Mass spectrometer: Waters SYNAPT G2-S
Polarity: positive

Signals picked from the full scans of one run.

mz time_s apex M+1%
390.168 431 1.0e3 -
368.180 431 9.6e2 -
334.337 434 4.6e3 -
360.362 435 3.1e4 28
751.231 435 1.9e3 47
458.471 436 4.9e3 -
514.533 437 5.0e3 -
459.474 438 1.8e3 -
128.118 440 3.6e3 13
284.331 441 2.1e3 -
362.369 441 1.3e3 -
326.378 441 1.2e3 35
759.226 442 1.6e3 -
487.507 447 1.0e3 -
907.265 447 1.0e3 -
907.258 448 1.1e3 -
834.237 451 1.4e3 -
908.255 451 1.3e3 -
306.306 462 1.1e3 -
684.203 462 1.0e3 -
98.976 472 4.1e3 -
908.251 474 1.3e3 -
359.119 476 9.7e2 -
982.276 479 1.1e3 -
194.117 481 4.6e3 -
324.148 493 1.5e3 -
375.099 497 1.5e3 -
275.094 497 1.0e3 -
982.273 497 1.3e3 -
208.097 502 1.3e3 -
554.290 502 1.2e3 -
337.142 502 2.7e3 -
351.155 503 1.6e3 25
577.251 503 9.8e2 -
832.237 503 2.5e3 -
152.070 503 1.4e3 -
354.238 504 3.2e3 23
359.123 504 1.8e3 -
980.279 504 1.1e3 -
319.131 504 1.7e3 -
324.149 504 1.7e3 21
980.274 504 1.6e3 -
457.227 504 9.9e2 -
346.131 504 2.6e3 -
199.107 504 2.0e3 17
446.134 504 1.2e3 -
400.141 504 1.1e3 -
417.164 504 1.4e3 -
364.141 504 1.2e3 -
483.254 504 1.1e3 -
154.086 506 4.2e3 -
280.117 506 1.4e3 -
226.107 506 2.2e3 -
187.144 507 5.4e3 -
981.274 507 1.4e3 -
307.128 507 1.3e3 -
339.227 507 1.2e3 -
302.105 508 2.9e3 -
375.098 508 1.6e3 23
554.291 509 1.7e3 -
182.081 509 5.6e3 -
149.026 510 1.2e3 -
908.255 511 1.6e3 -
430.160 514 1.5e3 -
459.476 515 1.2e3 -
834.227 516 1.4e3 -
373.141 516 2.2e3 -
909.247 516 9.9e2 -
324.149 517 1.6e3 -
194.117 518 4.6e3 -
981.281 518 1.3e3 -
340.222 519 1.1e3 -
537.265 519 9.5e2 -
1055.293 519 9.6e2 -
685.201 521 1.0e3 -
152.071 521 1.3e3 -
378.165 523 9.9e2 -
980.275 523 1.2e3 -
576.272 523 1.1e3 -
253.118 523 3.2e3 -
906.256 528 2.2e3 -
354.238 528 1.6e3 -
459.478 528 1.1e3 -
834.238 529 1.8e3 -
212.237 529 1.1e3 -
760.218 531 1.9e3 -
908.258 531 1.4e3 -
550.252 532 1.1e3 -
258.280 534 1.0e3 -
173.128 535 1.1e3 -
506.215 537 1.3e3 -
982.276 537 1.2e3 -
306.306 537 1.0e3 -
329.105 537 1.5e3 27
980.276 537 1.3e3 -
835.238 537 1.0e3 -
554.292 537 1.9e3 -
833.239 539 2.1e3 -
630.282 539 9.7e2 -
982.273 540 1.2e3 -
111.092 542 2.0e3 -
139.123 542 1.2e3 -
835.238 542 1.1e3 -
478.315 543 1.1e3 37
540.362 546 2.1e3 34
981.277 546 1.3e3 -
835.243 548 9.9e2 -
907.257 550 1.6e3 -
187.144 551 4.0e3 13
365.105 552 1.5e3 -
908.255 552 1.4e3 -
501.197 552 1.2e3 -
493.326 554 1.1e3 51
362.369 554 9.9e2 -
180.103 558 9.8e2 -
554.292 560 1.2e3 -
422.193 561 1.5e3 -
459.474 561 1.3e3 -
375.097 561 1.1e3 -
832.238 562 2.6e3 -
493.228 562 1.0e3 -
686.200 562 1.1e3 -
528.266 564 1.0e3 -
751.231 564 1.3e3 -
329.105 565 1.1e3 -
684.200 565 2.0e3 -
540.366 565 1.0e3 39
572.232 568 1.1e3 36
835.236 568 9.6e2 -
647.307 568 9.5e2 -
337.143 568 2.2e3 -
324.145 568 1.1e3 -
759.220 570 2.1e3 -
111.092 571 2.5e3 -
324.146 575 1.4e3 -
980.284 575 1.0e3 -
400.140 578 9.6e2 -
324.150 580 1.5e3 -
364.141 580 1.1e3 -
462.189 581 9.8e2 -
647.307 581 9.7e2 -
515.537 582 1.5e3 -
489.207 582 1.1e3 -
111.092 584 1.8e3 -
832.244 584 1.5e3 -
149.026 586 1.4e3 -
510.256 586 9.5e2 -
625.328 587 1.9e3 -
324.152 588 1.3e3 -
258.110 588 1.1e3 -
365.104 588 9.6e2 -
375.097 588 1.1e3 -
603.277 589 1.1e3 -
359.120 590 1.2e3 -
751.230 592 1.4e3 -
630.278 592 1.2e3 -
832.237 593 2.4e3 -
577.256 593 9.7e2 -
275.094 594 1.0e3 -
324.148 595 1.4e3 -
758.219 596 3.2e3 -
417.167 596 2.0e3 -
528.363 596 1.6e3 37
835.237 596 1.1e3 -
493.230 597 1.0e3 -
409.181 597 1.1e3 -
241.129 600 2.9e3 -
400.142 601 1.1e3 31
208.096 603 1.5e3 -
513.351 603 1.5e3 -
760.217 606 1.6e3 -
686.198 606 9.9e2 -
514.346 606 1.1e3 -
514.349 608 1.1e3 -
599.301 608 9.9e2 -
324.149 608 1.3e3 -
630.271 609 1.0e3 51
433.162 609 1.0e3 -
329.105 610 1.2e3 -
415.152 610 3.7e3 22
577.252 610 1.3e3 -
696.364 610 1.4e3 -
907.256 610 1.2e3 -
489.204 610 9.5e2 -
908.255 615 1.3e3 -
517.171 615 9.6e2 -
162.076 616 1.6e3 -
102.055 616 1.3e3 -
493.230 617 1.1e3 34
630.277 618 1.5e3 -
506.218 618 1.4e3 -
833.243 620 1.4e3 -
501.195 620 1.1e3 31
685.201 620 1.4e3 -
435.178 620 1.3e3 25
486.188 620 1.1e3 -
610.182 621 9.8e2 -
981.274 622 1.0e3 -
361.141 622 9.6e2 -
506.215 624 1.8e3 -
833.236 625 1.7e3 -
359.123 630 1.3e3 -
400.141 630 1.2e3 -
241.129 630 1.0e3 -
430.159 630 1.5e3 -
751.230 630 1.1e3 55
674.314 630 9.5e2 -
416.154 631 1.4e3 -
324.152 633 1.2e3 -
480.217 633 9.6e2 -
180.102 634 9.9e2 -
446.134 636 1.0e3 -
435.178 637 1.6e3 -
501.196 637 1.1e3 -
324.156 637 1.0e3 -
471.175 639 9.9e2 -
529.887 642 1.2e3 46
111.092 643 9.8e2 -
577.251 645 1.5e3 -
329.108 645 1.4e3 -
324.148 645 1.3e3 -
414.168 650 2.6e3 -
111.092 654 1.5e3 -
751.225 655 1.0e3 -
471.180 656 1.0e3 -
320.116 657 9.8e2 -
329.105 660 1.4e3 -
324.152 660 1.2e3 -
462.190 661 1.1e3 -
452.205 661 1.3e3 -
907.259 661 1.0e3 -
444.178 662 1.7e3 -
701.314 663 1.2e3 -
275.095 663 9.9e2 -
767.405 664 1.3e3 -
557.226 664 1.2e3 -
533.245 665 1.1e3 -
501.197 666 1.4e3 -
373.141 667 2.7e3 25
908.263 667 9.5e2 -
304.085 671 9.6e2 -
751.231 671 1.2e3 34
559.241 672 2.2e3 -
532.241 673 2.2e3 -
556.241 673 9.8e2 -
630.279 674 1.6e3 -
435.178 674 1.4e3 -
471.177 674 9.7e2 -
489.208 674 9.7e2 -
906.260 674 1.1e3 -
347.314 674 1.0e3 -
550.252 675 1.3e3 -
430.159 677 1.5e3 33
444.178 677 1.4e3 -
486.189 677 1.2e3 -
359.123 678 1.2e3 28
674.315 678 1.1e3 53
834.237 678 1.5e3 -
603.279 683 1.9e3 -
572.233 684 1.3e3 36
324.148 684 1.5e3 -
489.203 684 9.7e2 -
462.188 685 1.1e3 -
446.135 686 1.3e3 34
684.201 687 1.7e3 -
149.026 687 2.5e3 -
59.060 688 1.3e3 -
686.205 688 1.0e3 -
686.200 691 1.0e3 -
240.232 691 9.8e2 -
515.537 691 1.2e3 -
214.252 692 9.6e2 -
111.092 697 1.4e3 -
471.178 699 1.0e3 -
674.314 702 1.1e3 -
329.105 702 1.2e3 -
462.189 703 1.3e3 -
557.224 703 1.3e3 32
488.204 703 2.3e3 -
572.233 703 1.6e3 -
348.069 703 1.4e3 -
701.314 703 1.4e3 61
416.155 703 9.8e2 -
603.277 704 1.8e3 -
550.251 704 1.6e3 -
275.094 704 1.0e3 -
760.222 705 9.8e2 -
577.251 705 1.7e3 -
772.353 705 1.1e3 -
630.277 707 1.6e3 -
643.269 707 1.1e3 -
648.289 708 1.2e3 -
359.123 708 1.0e3 -
430.159 709 1.7e3 -
501.196 709 1.5e3 36
588.208 709 1.2e3 21
111.092 711 3.0e3 -
139.123 711 1.2e3 -
137.107 711 1.0e3 -
422.193 713 1.4e3 43
395.194 713 2.3e3 -
466.231 714 2.5e3 37
59.061 714 1.1e3 -
751.231 714 1.2e3 -
832.238 715 1.4e3 -
186.058 717 1.7e3 -
430.160 717 2.1e3 -
834.236 719 1.0e3 -
486.189 719 1.1e3 -
391.152 721 1.9e3 -
390.168 721 1.9e3 -
599.236 721 1.1e3 -
368.180 721 1.0e3 -
517.172 723 1.5e3 33
324.151 723 1.3e3 -
446.135 723 1.9e3 -
375.097 723 1.1e3 -
462.185 724 9.8e2 -
111.092 726 1.9e3 -
149.026 728 2.0e3 -
409.181 729 1.2e3 -
329.106 730 1.4e3 -
348.325 730 3.1e3 31
351.155 731 1.4e3 -
685.201 731 1.3e3 -
533.240 731 1.0e3 -
359.123 732 1.6e3 17
489.191 733 1.2e3 -
834.238 733 1.0e3 56
435.178 734 1.7e3 -
480.219 734 1.0e3 -
329.110 737 1.0e3 -
557.226 738 1.2e3 30
111.092 741 1.6e3 -
462.207 742 1.0e3 -
462.189 744 1.2e3 -
415.172 744 1.0e3 -
324.150 744 1.4e3 -
560.238 746 1.0e3 -
459.474 746 1.3e3 -
452.204 746 9.7e2 -
479.215 748 3.0e3 -
329.104 748 1.1e3 -
453.188 748 1.0e3 -
416.154 748 1.3e3 -
515.214 748 1.0e3 33
630.279 749 2.0e3 -
556.242 750 1.3e3 -
433.163 750 1.8e3 -
432.178 751 1.9e3 -
493.231 751 1.6e3 -
772.350 751 1.2e3 -
714.306 751 1.0e3 43
557.222 751 9.9e2 -
643.269 752 1.5e3 -
329.108 759 1.3e3 -
480.214 759 1.1e3 -
400.142 760 1.2e3 -
751.236 761 1.0e3 -
631.279 761 9.6e2 -
670.271 763 1.1e3 -
532.241 765 2.9e3 -
462.192 765 1.1e3 33
356.115 766 1.4e3 -
675.317 766 1.0e3 -
489.205 766 1.0e3 -
685.202 766 1.0e3 -
745.351 770 1.2e3 -
674.310 771 1.7e3 -
444.178 771 1.6e3 -
674.315 771 2.1e3 -
556.239 771 1.2e3 -
462.189 771 9.9e2 -
648.292 772 1.0e3 -
714.306 775 1.3e3 -
486.191 775 1.1e3 -
659.245 775 1.1e3 -
517.172 775 1.3e3 -
319.131 775 1.3e3 -
480.219 776 9.7e2 -
408.178 776 4.6e3 -
462.192 778 9.6e2 -
462.198 779 9.8e2 -
751.230 779 1.0e3 -
529.889 779 1.0e3 -
489.207 779 9.6e2 -
409.181 780 1.1e3 -
759.226 780 1.0e3 -
550.253 781 2.0e3 -
324.147 781 1.3e3 -
559.241 781 2.1e3 -
556.243 781 1.1e3 -
194.118 781 1.1e3 -
524.222 781 9.5e2 -
528.198 784 1.0e3 -
329.105 786 1.2e3 36
772.354 787 1.0e3 -
351.155 787 9.8e2 -
506.215 789 1.7e3 -
674.318 789 1.6e3 -
